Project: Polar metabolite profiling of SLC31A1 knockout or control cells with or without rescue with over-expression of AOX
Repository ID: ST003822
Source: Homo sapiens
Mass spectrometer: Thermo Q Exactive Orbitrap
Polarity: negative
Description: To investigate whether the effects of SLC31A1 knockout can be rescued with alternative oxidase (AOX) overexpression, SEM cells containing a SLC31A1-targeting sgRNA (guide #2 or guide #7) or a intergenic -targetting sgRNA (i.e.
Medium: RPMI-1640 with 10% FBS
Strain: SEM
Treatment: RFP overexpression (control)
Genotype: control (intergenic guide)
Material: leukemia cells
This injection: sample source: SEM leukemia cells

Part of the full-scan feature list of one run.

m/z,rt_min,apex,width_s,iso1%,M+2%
305.979,4.66,1.5e6,7,-,-
228.008,4.66,1.5e6,9,-,-
310.978,4.66,1.4e6,4,-,-
78.906,4.71,1.5e6,34,-,-
76.748,4.71,1.1e6,18,-,-
307.128,4.73,1.3e6,6,-,-
261.228,4.75,9.9e5,9,-,-
176.984,4.78,1.2e6,7,-,-
198.986,4.81,1.4e6,6,-,-
243.989,4.85,1.7e6,53,-,-
260.013,4.88,1.1e6,15,-,-
147.030,4.91,1.6e6,7,-,-
307.128,4.91,1.4e6,12,-,-
306.843,4.93,1.3e6,16,-,-
302.015,4.95,1.1e6,15,-,-
273.963,4.95,8.2e5,9,-,-
139.030,4.98,1.5e6,6,-,-
305.979,5.10,1.2e6,6,-,-
306.844,5.10,1.2e6,5,-,-
228.998,5.10,1.2e6,10,-,-
189.979,5.15,1.2e6,9,-,-
394.742,5.17,1.0e6,6,-,-
178.987,5.18,1.5e6,12,-,-
206.990,5.20,1.6e6,6,-,-
111.994,5.20,1.4e6,9,-,-
138.942,5.20,1.2e6,9,-,-
139.030,5.20,9.5e5,10,-,-
302.015,5.20,8.0e5,10,-,-
303.958,5.22,7.4e5,10,-,-
244.007,5.23,1.2e6,9,-,-
259.949,5.25,7.6e5,7,-,-
170.020,5.25,1.3e6,12,-,-
108.004,5.25,1.0e6,19,-,-
307.128,5.25,6.1e5,12,-,-
394.883,5.27,1.4e6,3,-,-
273.961,5.27,5.6e5,6,-,-
199.023,5.28,1.4e6,12,-,-
188.984,5.28,1.3e6,16,-,-
261.974,5.30,1.4e6,15,-,-
156.996,5.30,1.0e6,10,-,-
310.978,5.33,7.2e5,7,-,-
594.979,5.35,1.0e6,4,-,-
243.985,5.35,1.0e6,16,-,-
194.011,5.35,4.7e5,6,-,-
154.003,5.38,1.4e6,7,-,-
292.965,5.38,9.7e5,12,-,-
179.996,5.38,8.0e5,31,-,-
153.946,5.38,6.7e5,12,-,-
230.008,5.38,6.3e5,9,-,-
154.048,5.38,5.9e5,9,-,-
307.003,5.40,1.4e6,6,-,-
149.998,5.40,1.0e6,18,-,-
169.995,5.40,5.4e5,13,-,-
306.842,5.40,5.2e5,15,-,-
399.961,5.40,5.2e5,6,-,-
335.016,5.40,3.8e5,7,-,-
277.991,5.42,1.2e6,9,-,-
150.002,5.43,1.2e6,25,-,-
189.979,5.45,7.2e5,15,-,-
200.013,5.45,7.0e5,16,-,-
78.906,5.45,5.7e5,13,-,-
199.991,5.45,5.6e5,7,-,-
587.996,5.45,4.9e5,4,-,-
244.008,5.45,3.6e5,6,-,-
306.957,5.47,7.2e5,10,-,-
812.925,5.48,9.8e5,10,-,-
759.976,5.48,9.4e5,6,-,-
212.018,5.48,8.4e5,21,-,-
167.988,5.48,5.3e5,27,-,-
307.129,5.48,4.3e5,12,-,-
126.968,5.50,1.3e6,25,-,-
194.011,5.50,6.3e5,13,-,-
230.995,5.50,5.9e5,15,-,-
305.979,5.50,5.4e5,9,-,-
395.066,5.52,5.2e5,7,-,-
258.034,5.52,3.0e5,12,-,-
394.753,5.53,1.4e6,3,-,-
306.967,5.53,1.3e6,16,-,-
229.999,5.53,4.8e5,9,-,-
200.984,5.53,4.6e5,12,-,-
399.961,5.53,3.8e5,7,-,-
150.990,5.53,3.5e5,7,-,-
258.026,5.54,6.1e5,11,-,-
159.030,5.55,9.6e5,22,-,-
255.233,5.55,9.1e5,24,-,-
241.974,5.55,6.9e5,5,-,-
273.006,5.55,5.8e5,6,-,-
117.019,5.55,5.4e5,7,-,-
394.764,5.57,1.4e6,10,-,-
394.881,5.57,9.3e5,10,-,-
87.996,5.57,7.7e5,6,-,-
112.988,5.60,1.3e6,7,-,-
202.987,5.60,8.1e5,24,-,-
222.982,5.60,7.7e5,18,-,-
618.959,5.60,6.2e5,6,-,-
234.985,5.60,5.5e5,4,-,-
71.014,5.62,7.3e5,22,-,-
174.002,5.62,6.2e5,9,-,-
138.023,5.62,4.6e5,6,-,-
147.020,5.62,4.1e5,6,-,-
